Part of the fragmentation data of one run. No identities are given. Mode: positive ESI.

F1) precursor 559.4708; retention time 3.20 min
146.8793(2),215.0026(4),232.9828(17),233.9856(7),305.2617(3),
319.2570(3),439.3586(3),517.2547(15),518.2563(81),523.4510(5),
541.4588(15),559.4713(100)

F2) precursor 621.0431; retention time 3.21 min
232.9867(9),324.9046(28),324.9317(4),340.9023(6),427.0081(92),
603.0330(33),621.0399(100)

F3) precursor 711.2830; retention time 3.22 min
232.9846(5),324.9050(11),427.0133(100),445.0252(7),711.2842(69)

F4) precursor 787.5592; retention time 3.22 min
309.2092(22),327.2192(3),383.2488(9),401.2587(6),443.2675(93),
635.4913(10),635.5162(5),653.4951(6),667.5237(3),727.5390(35),
787.5546(100)

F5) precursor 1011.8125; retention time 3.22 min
309.2114(7),667.5183(98),727.5405(11),1011.8098(100)

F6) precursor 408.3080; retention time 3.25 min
81.0211(16),94.0275(8),136.0730(4),150.0881(7),164.1028(10),
178.1214(10),192.1351(10),206.1527(8),220.1652(11),221.1752(76),
222.1821(5),236.1620(7),248.1631(6),249.1707(5),250.1771(100),
266.1714(30),294.1702(4),307.2522(6),362.3020(26),367.2868(5),
408.3046(24)

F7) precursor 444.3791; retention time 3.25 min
59.0655(71),250.1761(9),250.1941(3),310.2074(62),323.2267(24),
324.2291(38),324.2442(7),342.2453(11),384.2585(53),444.3820(100)

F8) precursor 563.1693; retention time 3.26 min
117.0107(15),281.0414(6),417.1534(6),533.1590(19),563.1741(100)

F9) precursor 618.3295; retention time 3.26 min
232.9843(2),460.1702(7),618.3302(100)

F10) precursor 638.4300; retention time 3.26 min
59.0649(16),232.9805(4),504.2388(6),518.2553(13),526.1733(6),
578.2784(16),582.2518(25),638.4313(100)

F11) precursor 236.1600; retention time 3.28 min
88.9366(8),114.9530(8),116.9702(27),125.0695(4),158.0140(8),
159.0637(1),194.0905(7),195.0359(44),236.1601(100)

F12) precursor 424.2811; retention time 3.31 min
149.0240(3),237.1510(23),323.2271(100),341.2434(11),364.2585(12),
383.2192(8),383.2445(8),424.2831(21)

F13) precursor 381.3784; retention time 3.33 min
139.1127(4),172.9417(9),195.0359(100),232.9843(10),241.2128(5),
303.9705(11),321.2111(29),323.2190(6),363.3287(13),363.3586(64)

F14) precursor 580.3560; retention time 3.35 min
114.9570(3),116.9689(18),184.0731(4),195.0355(100)

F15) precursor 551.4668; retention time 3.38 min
195.0320(3),253.2275(7),265.2245(13),279.2322(5),357.2041(4),
357.2734(4),359.3372(7),389.3393(4),405.3868(8),417.3743(8),
431.2486(3),459.3773(11),469.4560(3),473.4392(4),487.4484(4),
487.4655(7),491.2518(6),491.3180(9),491.3387(13),497.4329(20),
507.2698(9),510.2292(6),515.4336(20),515.4517(4),515.4748(3),
533.4555(88),551.4620(100)

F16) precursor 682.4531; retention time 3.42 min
59.0637(9),353.1863(11),353.1992(5),574.3214(5),581.2847(25),
608.2675(3),637.3434(100),637.3770(3),682.4532(65)

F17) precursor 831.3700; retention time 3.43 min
116.9698(2),195.0357(21),339.8765(3),441.9910(12),442.9915(11),
618.0099(10),619.0070(26),619.0328(10),619.0482(1),621.0814(3),
636.0068(2),637.0273(5),637.3458(32),771.1566(2),813.0480(16),
831.3745(100)

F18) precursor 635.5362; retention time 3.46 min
59.0627(10),276.0968(9),337.2066(24),353.2043(7),355.2170(100),
373.2279(12),383.3163(17),506.1880(6),562.2477(5),562.2639(16),
618.3154(36),633.4384(10),635.5389(51)

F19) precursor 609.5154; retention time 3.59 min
195.0348(17),219.1760(5),415.2125(100),549.1210(4),549.3276(16),
573.4421(25),574.4482(13),609.5126(39)

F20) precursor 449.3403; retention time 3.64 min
59.0651(29),116.9695(88),195.0357(65),244.8223(17),255.0018(100),
346.9242(30),388.9843(21)

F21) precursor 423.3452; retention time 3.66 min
59.0666(1),116.9702(4),149.0224(7),195.0346(9),423.3453(100)

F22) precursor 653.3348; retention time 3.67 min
329.0975(13),353.0002(4),385.1563(3),409.0623(9),485.0944(6),
541.1592(37),597.2241(100),651.2012(9)

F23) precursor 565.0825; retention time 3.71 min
116.9691(4),195.0361(27),268.9518(4),310.9959(5),329.0063(12),
369.8779(3),371.0530(100)

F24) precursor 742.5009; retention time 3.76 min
184.0723(23),742.5028(100)

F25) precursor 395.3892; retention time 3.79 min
59.0659(4),98.9412(8),116.9696(10),123.1155(4),140.9872(16),
148.8992(5),149.0210(4),158.9969(6),163.1467(5),185.1639(5),
191.1830(5),195.0375(11),201.0439(100),219.0605(17),232.9839(5),
233.9815(3),293.0029(16),294.0048(5),335.0525(5),335.0787(8),
353.1952(7),359.3824(5),377.3698(8),395.3869(27)

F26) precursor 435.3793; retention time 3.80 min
59.0603(18),116.9690(36),195.0338(100),229.0305(23),375.0099(45),
375.2777(90),375.2927(30),375.4588(45),417.3767(79)

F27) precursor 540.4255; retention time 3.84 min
421.3721(11),480.0416(3),505.3877(12),523.4491(3),540.4271(100)

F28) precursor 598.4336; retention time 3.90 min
405.3715(100),470.3681(6),545.3843(5),598.4417(77)

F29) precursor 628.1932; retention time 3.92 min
207.0322(8),223.0629(25),241.0728(4),266.9991(24),281.0506(22),
297.0836(8),341.0195(17),355.0699(84),371.1014(100),429.0903(16),
445.1198(29),593.1680(6),611.1795(5),628.1951(65)

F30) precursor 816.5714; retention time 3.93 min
184.0743(15),185.0763(1),622.4819(1),622.5075(1),657.5070(1),
676.4374(1),676.4686(1),716.4853(2),731.3232(1),748.3547(1),
756.3212(2),756.4159(1),798.3701(1),798.5656(16),799.6041(1),
799.6315(2),799.6520(1),816.5754(100)

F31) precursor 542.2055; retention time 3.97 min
117.0107(2),135.0170(3),238.0245(7),294.0926(17),326.0198(1),
350.1516(3),354.0585(6),378.1843(16),486.1433(11),486.1770(3),
542.2083(100)

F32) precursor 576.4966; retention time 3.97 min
209.1523(5),279.2306(53),417.3760(6),517.2738(4),523.4507(8),
541.4651(19),541.5020(3),558.4669(7),559.4722(100),576.4891(74)

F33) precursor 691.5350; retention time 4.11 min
184.0754(45),437.3185(35),691.5287(100)

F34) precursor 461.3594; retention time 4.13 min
116.9697(24),137.0656(16),153.0568(77),195.0357(50),205.1205(25),
340.8972(8),383.3324(43),419.3595(100),443.3494(65),443.3861(9)

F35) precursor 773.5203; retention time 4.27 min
184.0737(16),195.0354(5),503.1514(4),579.4579(93),669.3898(9),
713.2118(13),713.2552(12),729.3541(9),773.5170(100)

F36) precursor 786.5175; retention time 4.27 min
59.0630(6),59.0718(1),59.0842(1),184.0728(14),185.0750(1),
332.1581(3),601.5023(2),669.4838(4),744.4410(1),786.5117(100)

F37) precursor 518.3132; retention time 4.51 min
180.9758(5),360.3275(100),518.3137(73)

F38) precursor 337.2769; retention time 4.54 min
59.0633(21),84.0836(7),101.1093(8),116.9679(6),123.0787(9),
126.0914(21),127.0858(9),142.0939(6),143.1217(43),174.9208(14),
192.9306(15),195.0381(53),196.9434(11),198.1826(4),198.9340(11),
198.9588(30),214.9522(38),216.9394(26),216.9503(8),232.9613(4),
236.1359(8),236.1890(4),245.0119(8),250.1423(13),254.1475(17),
254.1743(4),277.0272(100),279.0929(99)

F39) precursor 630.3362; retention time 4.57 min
223.0571(21),224.0615(15),232.9796(21),282.0457(4),292.9990(32),
355.0674(21),356.0689(4),357.0648(42),371.1035(33),373.0870(5),
373.1084(13),447.1240(29),477.0365(15),533.1015(16),570.3112(100),
570.3508(12),571.2734(11),621.2436(6),630.3416(38)

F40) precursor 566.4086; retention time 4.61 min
104.1086(7),116.9703(6),125.0041(3),184.0731(6),195.0359(34),
196.0400(18),268.9483(8),310.9976(3),311.9981(7),329.0096(17),
330.0100(17),354.0451(4),371.0535(60),372.0583(100)

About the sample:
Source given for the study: Homo sapiens/Rattus norvegicus
Method: QTOF positive mode
Dataset: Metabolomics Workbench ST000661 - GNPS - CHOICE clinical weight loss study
